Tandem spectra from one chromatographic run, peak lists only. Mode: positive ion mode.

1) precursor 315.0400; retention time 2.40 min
(282.922, 100)
(297.180, 82)
(287.046, 62)
(254.115, 13)
(219.029, 10)
(269.124, 9)
(187.152, 8)
(298.194, 6)
(255.003, 4)
(273.131, 3)

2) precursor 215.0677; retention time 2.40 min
(118.976, 100)
(101.002, 24)
(83.002, 17)
(164.982, 11)
(97.015, 9)
(71.037, 6)
(197.010, 4)
(136.967, 4)
(185.073, 3)

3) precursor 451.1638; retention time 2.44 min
(395.008, 100)
(387.116, 42)
(433.070, 40)
(331.067, 4)

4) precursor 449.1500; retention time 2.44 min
(393.087, 100)
(337.024, 32)
(449.148, 15)
(260.993, 5)

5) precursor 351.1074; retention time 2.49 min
(171.120, 100)
(193.102, 50)
(192.097, 43)
(194.941, 40)
(90.923, 34)
(284.997, 32)
(143.088, 31)
(224.044, 31)

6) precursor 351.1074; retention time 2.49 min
(333.298, 100)
(171.096, 85)
(332.363, 69)
(211.137, 69)
(293.142, 68)
(219.153, 58)
(291.210, 50)
(159.024, 43)
(210.167, 43)
(319.097, 41)
(309.260, 38)
(172.084, 34)
(273.154, 24)
(305.277, 23)
(164.087, 23)
(303.747, 21)
(237.211, 18)
(294.194, 16)
(245.222, 15)
(307.245, 10)
(257.899, 9)
(290.192, 8)

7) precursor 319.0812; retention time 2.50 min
(302.139, 100)
(301.219, 84)
(191.025, 33)
(237.051, 31)
(273.184, 26)
(287.135, 20)
(151.099, 18)
(290.352, 15)
(277.225, 14)
(261.238, 12)
(202.231, 11)
(240.872, 9)
(259.104, 8)
(163.017, 7)
(179.183, 7)
(137.855, 7)
(109.076, 7)
(247.231, 7)
(142.015, 6)
(161.152, 6)
(98.119, 6)
(223.193, 6)

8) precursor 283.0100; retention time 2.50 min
(176.982, 100)
(132.954, 95)
(89.044, 52)
(265.067, 21)
(195.041, 17)
(239.141, 16)
(221.140, 10)
(251.031, 3)

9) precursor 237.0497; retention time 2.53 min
(204.970, 100)
(219.049, 49)
(103.987, 40)
(159.011, 18)
(191.167, 12)
(162.823, 10)
(220.077, 10)
(177.127, 8)
(171.091, 7)
(164.108, 6)
(105.008, 6)
(204.001, 5)
(217.978, 5)
(179.088, 4)
(123.045, 4)
(195.125, 4)
(208.948, 4)
(103.130, 4)
(207.059, 4)
(117.067, 3)
(206.141, 3)

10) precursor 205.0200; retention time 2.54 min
(187.893, 100)
(144.994, 23)
(148.966, 20)
(104.041, 11)
(177.132, 6)
(172.008, 5)
(163.030, 5)
(186.091, 4)
(159.979, 4)
(85.046, 3)

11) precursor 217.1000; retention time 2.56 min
(199.154, 100)
(173.093, 77)
(121.113, 53)
(118.962, 48)
(155.196, 31)
(171.176, 28)
(200.086, 24)
(132.890, 22)
(158.043, 21)
(159.020, 21)
(175.087, 19)
(188.917, 18)
(130.072, 18)
(156.984, 16)
(198.114, 15)
(185.116, 12)
(101.069, 12)
(176.080, 11)
(99.085, 10)
(167.007, 10)
(120.083, 8)
(161.120, 7)

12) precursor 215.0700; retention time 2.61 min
(118.939, 100)
(101.078, 21)
(83.050, 17)
(164.937, 12)
(197.033, 8)
(96.934, 7)
(182.978, 4)
(198.086, 3)

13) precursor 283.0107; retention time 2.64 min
(132.989, 100)
(177.013, 96)
(89.121, 73)
(265.116, 52)
(195.065, 32)
(209.117, 29)
(266.131, 16)
(239.078, 13)
(251.134, 13)
(223.205, 10)
(122.964, 8)
(240.914, 7)
(212.975, 6)
(181.023, 4)
(129.002, 4)
(222.228, 4)
(151.108, 4)
(185.086, 4)
(224.996, 3)
(127.073, 3)
(164.014, 3)
(247.139, 3)

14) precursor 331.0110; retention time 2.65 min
(331.011, 100)
(186.058, 60)
(145.104, 36)
(237.050, 6)
(258.098, 5)
(249.108, 4)
(187.061, 4)
(249.062, 3)
(104.992, 3)
(128.953, 3)
(298.984, 3)
(203.107, 2)

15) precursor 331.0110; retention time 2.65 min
(298.999, 100)
(249.003, 50)
(313.113, 26)
(207.154, 17)
(202.989, 15)
(253.063, 13)
(298.253, 11)
(186.107, 11)
(271.128, 11)
(295.212, 8)
(227.022, 7)
(285.339, 7)
(273.132, 6)
(174.917, 6)
(208.146, 5)
(187.025, 5)
(128.880, 4)
(213.088, 4)
(104.110, 4)
(169.200, 4)
(235.048, 4)
(127.161, 3)

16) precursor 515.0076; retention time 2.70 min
(186.995, 100)
(268.999, 48)
(104.992, 33)

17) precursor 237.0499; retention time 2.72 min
(205.032, 100)
(219.065, 45)
(104.092, 20)
(179.110, 15)
(119.023, 14)
(159.070, 12)
(204.260, 12)
(163.181, 11)
(160.072, 10)
(164.182, 9)
(191.143, 7)
(117.088, 6)
(177.130, 5)
(145.077, 5)
(123.028, 4)
(181.101, 4)
(105.122, 4)
(173.115, 3)
(153.095, 3)

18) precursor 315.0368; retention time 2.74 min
(283.024, 100)
(297.018, 19)
(315.034, 11)
(255.219, 10)
(233.184, 10)
(287.249, 7)
(187.068, 5)
(219.060, 5)
(170.028, 5)
(269.314, 4)
(284.034, 4)
(241.171, 3)

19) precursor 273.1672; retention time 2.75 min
(241.151, 100)
(255.172, 85)
(191.058, 35)
(256.155, 28)
(215.121, 28)
(189.042, 23)
(177.111, 23)
(245.111, 19)
(187.041, 18)
(236.978, 16)
(163.064, 15)
(195.113, 15)
(209.015, 15)
(188.192, 14)
(244.295, 13)
(140.916, 12)
(184.084, 11)
(213.164, 11)
(151.112, 10)
(183.174, 10)
(207.071, 10)
(239.294, 9)

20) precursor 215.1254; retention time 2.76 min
(119.030, 100)
(165.015, 38)
(182.858, 30)
(83.025, 25)
(197.143, 24)
(101.050, 20)
(179.193, 8)
(123.038, 6)
(169.073, 6)
(172.128, 6)
(97.011, 6)
(187.012, 5)
(145.041, 5)
(156.948, 4)
(132.918, 4)

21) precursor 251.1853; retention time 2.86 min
(117.004, 100)
(175.069, 67)
(59.085, 39)
(233.155, 27)
(193.111, 20)
(135.022, 13)
(101.068, 4)
(115.052, 4)

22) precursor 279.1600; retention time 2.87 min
(205.006, 100)
(148.954, 26)
(261.111, 14)
(247.026, 3)

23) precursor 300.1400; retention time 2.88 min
(283.186, 100)
(241.238, 46)
(282.132, 28)
(258.246, 11)
(139.178, 9)
(104.072, 9)
(132.102, 8)
(226.213, 6)
(240.229, 6)
(85.003, 5)
(168.974, 5)
(239.261, 5)
(176.132, 4)
(259.274, 4)
(230.090, 4)
(227.997, 3)
(267.915, 3)
(284.905, 3)

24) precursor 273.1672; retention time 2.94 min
(255.165, 100)
(227.176, 49)
(133.032, 44)
(256.150, 26)
(212.158, 15)
(205.037, 14)
(245.219, 14)
(197.085, 11)
(215.174, 10)
(127.995, 10)
(198.132, 9)
(183.105, 9)
(213.007, 9)
(231.107, 9)
(217.264, 8)
(257.072, 7)
(201.054, 7)
(187.054, 7)
(189.055, 6)
(191.059, 6)
(230.226, 6)
(126.068, 5)

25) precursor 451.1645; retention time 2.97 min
(395.039, 100)
(433.135, 15)
(387.124, 14)

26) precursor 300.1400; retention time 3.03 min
(283.168, 100)
(282.210, 33)
(241.212, 11)
(240.078, 8)
(259.227, 7)
(258.007, 7)
(123.052, 6)
(265.230, 5)
(166.111, 4)
(175.175, 4)
(164.962, 4)
(139.933, 4)
(114.076, 3)

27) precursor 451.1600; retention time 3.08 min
(331.131, 100)
(395.102, 96)
(387.194, 62)
(433.154, 57)
(451.165, 45)
(377.092, 43)
(165.031, 16)
(339.040, 14)
(369.183, 8)
(231.078, 8)
(321.029, 7)
(175.015, 6)
(313.120, 5)
(275.068, 4)
(117.010, 3)

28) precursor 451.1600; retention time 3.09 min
(394.995, 100)
(387.102, 65)
(433.057, 59)
(331.063, 5)

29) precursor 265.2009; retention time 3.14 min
(117.006, 100)
(175.048, 84)
(247.165, 30)
(206.088, 30)
(131.032, 29)
(207.097, 27)
(149.046, 25)
(233.214, 15)
(101.125, 10)
(205.077, 7)
(189.047, 6)
(219.068, 4)
(223.223, 4)
(115.028, 4)
(145.004, 4)
(229.135, 3)

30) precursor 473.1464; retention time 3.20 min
(455.240, 100)
(409.217, 99)
(456.276, 33)
(417.123, 30)
(441.142, 28)
(385.174, 27)
(283.211, 26)
(343.151, 23)
(373.252, 22)
(406.287, 21)
(375.156, 21)
(410.224, 20)
(269.007, 19)
(371.181, 19)
(454.209, 18)
(405.218, 17)
(197.124, 16)
(413.225, 13)
(311.208, 13)
(253.165, 12)
(431.724, 12)
(437.384, 11)

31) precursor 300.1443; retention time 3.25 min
(283.195, 100)
(282.248, 52)
(241.136, 33)
(99.076, 20)
(223.833, 14)
(255.179, 12)
(257.232, 10)
(240.238, 10)
(253.194, 9)
(254.299, 9)
(152.115, 7)
(269.187, 7)
(114.051, 7)
(151.061, 6)
(242.095, 6)
(239.072, 5)
(222.154, 5)
(249.164, 5)
(214.979, 4)
(106.050, 4)
(167.855, 4)
(159.068, 3)

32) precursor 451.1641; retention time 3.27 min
(395.081, 100)
(387.139, 52)
(433.102, 52)
(331.114, 5)

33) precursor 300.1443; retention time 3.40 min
(282.258, 100)
(283.171, 77)
(169.046, 37)
(254.044, 28)
(123.114, 22)
(241.156, 20)
(226.089, 18)
(258.112, 15)
(237.125, 14)
(240.090, 14)
(131.946, 12)
(183.084, 10)
(257.226, 9)
(170.075, 9)
(90.123, 9)
(114.089, 8)
(198.128, 8)
(225.089, 8)
(167.999, 8)
(265.155, 8)
(215.031, 8)
(181.132, 7)

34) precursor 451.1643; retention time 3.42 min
(395.020, 100)
(387.087, 56)
(433.053, 46)
(331.034, 4)

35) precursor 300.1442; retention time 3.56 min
(283.201, 100)
(282.105, 38)
(268.221, 16)
(265.204, 16)
(255.010, 12)
(258.107, 11)
(168.038, 11)
(123.050, 8)
(106.088, 8)
(112.958, 6)
(254.211, 6)
(253.153, 6)
(244.141, 6)
(232.099, 6)
(241.044, 5)
(139.928, 5)
(236.244, 5)
(239.182, 5)
(257.135, 5)
(243.041, 4)
(114.149, 4)
(132.997, 4)

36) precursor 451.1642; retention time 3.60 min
(395.053, 100)
(387.134, 57)
(433.070, 50)
(331.087, 5)

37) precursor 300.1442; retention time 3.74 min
(283.176, 100)
(282.105, 67)
(265.202, 11)
(212.116, 10)
(264.279, 9)
(226.236, 9)
(203.223, 7)
(225.177, 7)
(209.012, 7)
(223.093, 6)
(189.037, 6)
(239.210, 6)
(215.272, 5)
(127.135, 5)
(106.114, 5)
(268.184, 5)
(222.125, 5)
(216.189, 4)
(154.993, 4)
(258.111, 4)
(228.147, 3)
(285.143, 3)

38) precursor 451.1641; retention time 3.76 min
(395.094, 100)
(387.161, 54)
(433.140, 51)
(331.148, 3)

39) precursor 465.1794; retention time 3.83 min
(433.111, 100)
(387.159, 66)
(409.081, 39)
(447.328, 6)
(331.123, 5)

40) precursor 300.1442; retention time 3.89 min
(283.190, 100)
(282.153, 11)
(265.090, 4)
(223.073, 3)

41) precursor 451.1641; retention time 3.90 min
(395.044, 100)
(387.104, 54)
(433.096, 47)
(331.175, 4)

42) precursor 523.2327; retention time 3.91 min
(460.819, 100)
(442.807, 80)
(362.842, 35)
(380.852, 16)
(478.831, 12)
(433.158, 11)
(465.188, 9)
(217.793, 8)
(314.705, 8)
(293.750, 7)
(424.788, 7)
(344.796, 7)
(486.718, 7)
(252.213, 6)

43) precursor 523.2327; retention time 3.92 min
(465.193, 100)
(505.317, 43)
(425.045, 32)
(504.435, 22)
(464.102, 20)
(479.340, 19)
(506.229, 17)
(462.986, 17)
(491.217, 12)
(487.338, 11)
(514.120, 9)
(385.425, 9)
(433.188, 8)
(403.171, 8)
(335.219, 7)
(123.027, 6)
(417.370, 6)
(449.174, 6)
(351.143, 6)
(438.130, 6)
(488.373, 5)
(409.210, 5)

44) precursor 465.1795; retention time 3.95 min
(433.071, 100)
(387.113, 63)
(409.046, 49)
(331.078, 5)
(447.151, 3)

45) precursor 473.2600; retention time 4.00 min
(455.351, 100)
(409.158, 97)
(437.308, 46)
(417.104, 39)
(371.156, 33)
(410.174, 24)
(415.145, 21)
(427.280, 17)
(357.231, 13)
(419.258, 13)
(353.167, 10)
(343.098, 10)
(413.181, 9)
(341.000, 9)
(375.073, 7)
(279.171, 7)
(429.283, 7)
(416.149, 7)
(367.203, 7)
(299.195, 7)
(198.958, 7)
(438.297, 6)

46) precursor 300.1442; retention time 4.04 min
(283.038, 100)
(282.037, 29)
(240.754, 8)
(264.174, 8)
(223.101, 6)
(225.094, 4)
(226.051, 4)
(272.207, 4)
(227.137, 4)
(138.012, 3)

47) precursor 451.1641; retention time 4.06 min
(394.999, 100)
(387.109, 53)
(433.048, 46)
(331.047, 5)

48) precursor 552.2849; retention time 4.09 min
(465.136, 100)
(327.226, 11)
(494.267, 10)
(535.346, 9)
(534.309, 9)
(543.471, 7)
(493.449, 7)
(491.975, 6)
(533.494, 4)
(375.248, 3)

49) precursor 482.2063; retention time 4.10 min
(339.251, 100)
(409.117, 58)
(482.205, 43)
(296.867, 42)
(402.834, 39)
(346.214, 38)
(436.710, 34)
(115.075, 32)
(461.706, 30)
(226.786, 28)
(335.885, 27)
(132.005, 25)

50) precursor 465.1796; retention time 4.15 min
(433.058, 100)
(387.089, 63)
(409.022, 53)
(331.039, 5)

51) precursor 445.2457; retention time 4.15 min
(445.246, 100)
(300.145, 19)
(284.871, 14)
(427.321, 12)
(251.125, 8)
(199.022, 8)
(127.961, 8)
(260.092, 8)
(267.314, 8)

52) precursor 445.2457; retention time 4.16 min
(429.037, 100)
(427.129, 86)
(385.253, 24)
(409.324, 23)
(428.000, 21)
(445.245, 19)
(436.776, 16)
(371.260, 13)
(400.986, 10)
(333.147, 8)
(341.034, 8)
(313.161, 8)
(197.045, 8)
(413.205, 7)
(329.077, 7)
(357.134, 7)
(399.297, 7)
(249.163, 6)
(288.226, 6)
(387.131, 5)
(417.348, 5)
(220.971, 5)

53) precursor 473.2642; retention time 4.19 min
(455.201, 100)
(409.117, 94)
(437.226, 26)
(417.208, 22)
(456.216, 17)
(415.222, 16)
(371.154, 15)
(357.261, 14)
(431.808, 13)
(410.091, 12)
(413.219, 12)
(427.245, 7)
(377.245, 7)
(363.308, 6)
(344.265, 5)
(385.202, 5)
(155.094, 5)
(353.284, 5)
(345.285, 5)
(419.370, 4)
(414.408, 4)
(438.011, 4)

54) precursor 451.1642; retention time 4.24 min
(395.094, 100)
(387.185, 49)
(433.136, 49)
(434.143, 7)
(331.144, 3)

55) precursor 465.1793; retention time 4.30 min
(433.103, 100)
(387.163, 61)
(409.093, 48)
(331.112, 5)

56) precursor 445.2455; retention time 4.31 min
(427.337, 100)
(428.999, 80)
(409.223, 12)
(351.104, 8)
(315.144, 7)
(436.811, 7)
(341.069, 7)
(417.282, 7)
(345.157, 7)
(311.235, 6)
(297.267, 6)
(310.238, 6)
(404.357, 5)
(426.239, 5)
(346.710, 5)
(261.301, 5)
(413.275, 5)
(360.277, 5)
(332.198, 5)
(357.434, 5)
(329.196, 5)
(141.113, 4)

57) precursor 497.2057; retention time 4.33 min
(419.087, 100)
(465.065, 58)
(401.110, 45)
(479.083, 27)
(447.052, 25)
(196.959, 12)
(440.041, 8)
(441.036, 7)
(466.053, 5)
(301.061, 3)

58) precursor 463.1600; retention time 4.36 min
(407.102, 100)
(463.165, 27)
(351.040, 19)
(275.008, 13)

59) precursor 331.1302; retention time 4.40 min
(275.073, 100)
(174.974, 63)
(231.056, 37)
(227.071, 10)
(83.013, 9)
(181.001, 6)
(313.158, 4)
(101.032, 4)

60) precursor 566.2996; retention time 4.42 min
(465.114, 100)
(549.093, 32)
(557.239, 16)
(548.190, 9)
(525.161, 8)
(466.332, 7)
(547.276, 6)
(498.142, 5)
(488.225, 5)
(493.236, 5)
(506.995, 4)
(411.236, 4)
(537.205, 4)
(443.325, 4)
(180.116, 4)
(502.706, 3)

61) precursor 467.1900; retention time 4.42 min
(467.185, 100)
(435.159, 70)
(333.136, 48)
(389.199, 39)
(379.096, 22)
(332.134, 17)
(331.131, 10)
(411.122, 9)
(371.187, 9)
(378.094, 8)
(449.175, 7)
(434.154, 6)
(387.196, 5)
(377.089, 4)
(388.199, 3)
(301.285, 3)
(117.009, 2)
(410.113, 2)
(344.801, 2)
(237.228, 2)
(437.026, 2)
(241.809, 2)

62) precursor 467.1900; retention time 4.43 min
(434.108, 100)
(435.086, 92)
(388.140, 63)
(389.131, 54)
(410.047, 25)
(411.046, 20)
(387.153, 13)
(433.128, 12)
(409.055, 6)
(332.059, 4)
(333.083, 3)

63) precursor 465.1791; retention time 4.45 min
(433.112, 100)
(387.153, 65)
(409.094, 23)
(331.116, 5)

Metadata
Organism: Homo sapiens
Instrument: LTQ Velos ETD
Method: LC-MS/MS lipidomics positive mode
Clinical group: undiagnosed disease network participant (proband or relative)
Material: blood plasma
Study: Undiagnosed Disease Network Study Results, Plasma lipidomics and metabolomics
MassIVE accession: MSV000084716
